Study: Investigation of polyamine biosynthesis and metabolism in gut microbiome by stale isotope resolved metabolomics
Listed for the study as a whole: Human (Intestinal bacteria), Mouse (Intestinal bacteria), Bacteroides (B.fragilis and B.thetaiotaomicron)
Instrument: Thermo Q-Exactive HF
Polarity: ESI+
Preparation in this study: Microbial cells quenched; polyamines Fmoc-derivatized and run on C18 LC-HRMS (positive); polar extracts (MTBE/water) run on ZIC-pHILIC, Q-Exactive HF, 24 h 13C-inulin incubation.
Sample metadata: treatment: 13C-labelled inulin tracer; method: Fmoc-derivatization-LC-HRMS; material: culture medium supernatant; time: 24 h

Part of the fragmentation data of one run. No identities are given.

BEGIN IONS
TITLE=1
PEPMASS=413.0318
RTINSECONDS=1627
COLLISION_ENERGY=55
61.5399 74
66.5566 67
156.8722 92
215.4784 93
267.3509 94
279.7311 94
389.7847 100
END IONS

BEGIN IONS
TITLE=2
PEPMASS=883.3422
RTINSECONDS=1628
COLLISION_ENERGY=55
65.9124 78
67.0325 86
81.1054 94
97.0822 87
193.0032 100
256.9062 93
END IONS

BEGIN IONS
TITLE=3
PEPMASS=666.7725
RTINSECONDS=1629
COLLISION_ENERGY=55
62.8910 92
75.9466 81
119.1598 85
189.1006 88
206.7851 100
212.1553 96
378.8443 88
387.1774 83
401.2191 94
541.5757 87
END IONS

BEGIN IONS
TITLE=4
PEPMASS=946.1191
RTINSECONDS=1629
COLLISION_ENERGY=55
78.0960 78
101.9040 96
140.9796 100
140.9905 85
154.9043 80
517.4393 88
END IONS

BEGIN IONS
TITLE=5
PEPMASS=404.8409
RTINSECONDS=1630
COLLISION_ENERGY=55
58.2708 83
69.1721 84
79.5895 81
80.9754 81
102.0720 88
110.5843 82
147.4849 84
245.2601 100
END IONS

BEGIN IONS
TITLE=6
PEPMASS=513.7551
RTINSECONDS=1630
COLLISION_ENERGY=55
69.9595 85
90.9706 72
109.1000 100
410.4405 95
423.1013 92
454.8913 89
END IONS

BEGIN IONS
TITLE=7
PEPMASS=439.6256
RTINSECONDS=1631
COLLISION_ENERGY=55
51.3751 73
59.1192 67
66.2717 66
111.1977 77
152.7064 74
176.9718 100
271.4008 70
280.8337 78
356.5722 82
END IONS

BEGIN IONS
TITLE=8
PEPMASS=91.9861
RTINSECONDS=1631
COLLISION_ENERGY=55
50.9309 56
52.0308 72
55.0059 67
62.9342 61
73.0472 75
77.9832 74
78.9133 61
80.9140 80
82.9942 72
83.9510 71
84.0588 78
84.0917 77
90.0922 69
91.9857 100
END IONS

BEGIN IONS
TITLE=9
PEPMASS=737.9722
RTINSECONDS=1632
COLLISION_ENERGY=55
73.0897 74
142.9672 100
305.0666 89
464.3965 96
541.4577 90
596.3457 85
638.3613 82
END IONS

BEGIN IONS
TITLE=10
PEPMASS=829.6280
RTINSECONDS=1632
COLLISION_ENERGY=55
432.8140 81
616.6279 81
674.2068 100
743.2356 95
746.9545 90
END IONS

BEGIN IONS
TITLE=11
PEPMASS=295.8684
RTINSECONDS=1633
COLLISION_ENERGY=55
85.0354 100
93.9050 77
120.1011 90
248.1947 93
END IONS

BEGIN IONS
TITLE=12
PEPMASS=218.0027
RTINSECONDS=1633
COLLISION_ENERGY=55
87.0820 76
89.8329 81
93.7093 80
126.7467 100
130.7035 80
END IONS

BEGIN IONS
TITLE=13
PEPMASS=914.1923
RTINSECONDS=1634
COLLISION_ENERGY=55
64.9722 98
108.0213 82
120.0297 92
138.1211 82
382.6944 89
398.3770 94
634.9075 100
671.8073 98
END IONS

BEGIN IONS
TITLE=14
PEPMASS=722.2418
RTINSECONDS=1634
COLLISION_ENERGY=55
50.4482 54
51.7096 59
85.9681 66
95.8811 76
101.7273 65
175.6087 68
468.9193 100
END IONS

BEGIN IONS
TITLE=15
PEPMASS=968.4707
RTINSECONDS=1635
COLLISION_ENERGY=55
83.5444 73
84.7174 83
141.4675 83
148.0954 95
950.9081 100
END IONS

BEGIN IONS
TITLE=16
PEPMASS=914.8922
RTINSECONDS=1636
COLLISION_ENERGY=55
74.9606 73
105.1134 74
242.9891 76
377.6611 100
400.1131 92
487.2872 93
649.5387 89
661.5234 85
END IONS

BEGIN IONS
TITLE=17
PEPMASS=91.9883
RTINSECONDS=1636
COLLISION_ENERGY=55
50.7282 86
72.2913 80
87.6973 100
END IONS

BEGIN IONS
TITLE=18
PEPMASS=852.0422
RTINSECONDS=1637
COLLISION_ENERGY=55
100.3038 80
121.2033 85
232.1548 99
315.2746 94
654.4309 100
END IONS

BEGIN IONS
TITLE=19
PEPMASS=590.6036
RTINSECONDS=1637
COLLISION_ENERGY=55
67.0740 75
70.0706 79
104.8819 77
210.2345 85
295.2908 78
426.2528 80
526.6537 100
537.7104 97
END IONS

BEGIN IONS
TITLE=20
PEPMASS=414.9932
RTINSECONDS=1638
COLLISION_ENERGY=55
83.8722 74
85.7914 79
98.5551 96
105.3359 83
115.7120 85
138.0213 77
140.7638 86
294.5446 100
END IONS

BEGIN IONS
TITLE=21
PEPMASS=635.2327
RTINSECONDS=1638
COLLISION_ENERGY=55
54.4191 85
56.1938 75
76.1138 98
82.2084 84
99.2508 88
112.1537 99
218.4267 97
386.2890 99
523.8964 100
END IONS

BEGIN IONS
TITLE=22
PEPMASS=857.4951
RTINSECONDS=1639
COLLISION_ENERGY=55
78.1935 73
175.5976 69
175.7737 72
620.4206 95
853.9295 100
END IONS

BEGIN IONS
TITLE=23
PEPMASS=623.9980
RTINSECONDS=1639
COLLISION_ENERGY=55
50.8167 78
57.5672 69
61.3886 83
62.3717 68
78.6885 86
88.2606 73
112.1583 100
152.5856 99
173.3411 96
199.7983 88
END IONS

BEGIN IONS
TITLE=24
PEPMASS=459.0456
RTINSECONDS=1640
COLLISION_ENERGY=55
56.3538 66
67.2244 79
68.9607 78
87.8124 79
92.3899 79
114.8476 85
169.6896 82
426.4217 100
END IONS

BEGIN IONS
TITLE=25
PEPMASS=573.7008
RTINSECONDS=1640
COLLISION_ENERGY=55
68.9123 72
97.0799 80
211.0501 93
334.0861 75
425.0002 100
END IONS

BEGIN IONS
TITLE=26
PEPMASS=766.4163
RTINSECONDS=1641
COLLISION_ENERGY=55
107.0547 90
107.1364 77
145.9241 92
201.9169 85
343.0129 98
429.8139 100
521.1551 100
END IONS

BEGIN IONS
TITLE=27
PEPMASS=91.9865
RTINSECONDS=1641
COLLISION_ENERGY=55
52.5151 94
53.1617 89
61.7356 93
70.3660 98
70.7383 83
71.7951 100
72.0113 98
80.1383 88
END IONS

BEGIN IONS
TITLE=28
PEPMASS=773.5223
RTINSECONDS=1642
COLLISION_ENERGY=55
129.9779 82
212.7675 86
234.2609 97
249.0316 87
426.0858 100
END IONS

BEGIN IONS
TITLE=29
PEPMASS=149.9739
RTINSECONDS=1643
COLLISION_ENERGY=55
91.3997 84
97.3321 97
123.2488 100
END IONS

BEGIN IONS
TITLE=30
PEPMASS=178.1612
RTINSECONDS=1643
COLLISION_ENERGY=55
78.7941 100
132.3562 94
END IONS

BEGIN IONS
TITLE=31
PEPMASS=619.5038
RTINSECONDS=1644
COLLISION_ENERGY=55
50.7071 67
54.5169 77
226.6372 82
270.6310 93
303.5022 85
313.5129 80
614.8611 100
END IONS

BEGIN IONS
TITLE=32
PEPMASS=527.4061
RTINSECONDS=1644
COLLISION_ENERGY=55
123.8294 85
143.9780 81
161.8928 75
173.9318 81
224.9212 80
308.1044 99
336.7550 89
341.6700 100
380.2476 84
END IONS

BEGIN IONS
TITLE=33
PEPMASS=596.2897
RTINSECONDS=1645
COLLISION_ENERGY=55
58.9076 61
96.9283 89
101.8963 89
103.1410 75
131.8904 93
212.0303 83
594.7361 100
END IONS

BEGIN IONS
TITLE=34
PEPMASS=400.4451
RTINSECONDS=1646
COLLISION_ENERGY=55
50.5624 84
70.0787 77
71.5853 76
82.0745 86
87.7102 88
193.4311 97
224.3797 100
END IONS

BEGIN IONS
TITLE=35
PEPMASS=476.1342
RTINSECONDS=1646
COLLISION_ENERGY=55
53.5676 97
55.0814 80
64.7761 86
125.6609 90
157.0834 99
223.0418 100
END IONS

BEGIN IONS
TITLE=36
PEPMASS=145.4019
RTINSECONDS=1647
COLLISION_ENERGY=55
52.3407 82
70.3294 100
80.9454 95
97.6415 87
121.9701 93
END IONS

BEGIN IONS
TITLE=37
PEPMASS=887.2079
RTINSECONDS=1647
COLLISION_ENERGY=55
66.8889 71
79.0204 73
139.0538 85
254.2072 94
266.7044 83
276.7856 91
360.8701 86
365.0278 89
466.8996 89
840.4794 100
END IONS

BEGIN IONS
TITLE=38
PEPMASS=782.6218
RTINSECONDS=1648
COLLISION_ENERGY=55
69.0116 86
84.0847 78
213.2276 86
444.9265 100
END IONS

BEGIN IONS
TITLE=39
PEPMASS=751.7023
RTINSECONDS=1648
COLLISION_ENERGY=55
59.9205 84
65.9839 71
213.8782 83
316.0497 87
565.9046 100
END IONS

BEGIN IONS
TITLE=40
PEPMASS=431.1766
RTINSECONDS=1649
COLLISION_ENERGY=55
63.9472 87
67.0375 87
68.0069 78
95.0223 88
141.9061 88
414.8331 100
END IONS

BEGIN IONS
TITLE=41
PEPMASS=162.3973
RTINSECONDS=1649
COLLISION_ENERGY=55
58.8092 84
63.1431 76
78.1050 90
94.7174 100
103.9204 87
113.0446 81
END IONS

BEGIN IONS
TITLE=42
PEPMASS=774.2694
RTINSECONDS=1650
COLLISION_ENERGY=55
62.2689 69
88.1891 80
107.8445 82
117.0530 93
117.0610 86
299.5799 100
END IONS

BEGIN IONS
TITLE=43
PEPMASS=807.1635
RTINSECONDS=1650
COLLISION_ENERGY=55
57.1482 66
66.5744 71
95.2209 89
401.6115 100
653.9248 97
676.5040 99
END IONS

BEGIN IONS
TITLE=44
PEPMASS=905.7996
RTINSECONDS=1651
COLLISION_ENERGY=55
80.0708 63
83.0550 60
88.9096 73
523.8552 74
630.9554 100
679.3298 95
END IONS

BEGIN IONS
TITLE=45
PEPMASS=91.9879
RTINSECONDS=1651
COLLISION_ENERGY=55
50.7082 93
66.5453 94
81.6411 100
END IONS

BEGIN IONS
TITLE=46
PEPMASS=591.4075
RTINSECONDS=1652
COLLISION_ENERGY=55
68.9250 84
76.8788 88
147.1165 100
276.9204 79
312.7748 80
364.0653 96
429.4697 94
END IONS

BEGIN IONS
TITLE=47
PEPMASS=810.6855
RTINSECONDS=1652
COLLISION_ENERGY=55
62.1271 72
63.2513 69
70.3026 94
71.3620 74
143.2874 85
226.1873 83
544.5615 100
END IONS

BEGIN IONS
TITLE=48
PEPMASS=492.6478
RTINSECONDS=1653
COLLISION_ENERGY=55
54.7528 78
88.2874 87
204.7026 88
207.8443 94
216.5565 98
434.7772 100
END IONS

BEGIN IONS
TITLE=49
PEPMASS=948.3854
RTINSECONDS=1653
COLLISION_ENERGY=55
67.8880 82
115.1018 88
130.1625 83
167.0484 75
446.5238 93
534.4516 100
612.8010 87
812.3418 92
END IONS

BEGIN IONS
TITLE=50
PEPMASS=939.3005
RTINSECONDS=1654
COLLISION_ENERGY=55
158.0391 100
188.1830 93
377.9746 95
537.4032 89
END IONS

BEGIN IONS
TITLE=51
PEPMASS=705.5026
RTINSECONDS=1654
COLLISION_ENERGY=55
53.9352 74
61.9491 72
95.8885 76
177.8562 87
241.9472 85
295.0988 84
299.2883 80
477.3211 84
490.8608 90
694.8148 100
END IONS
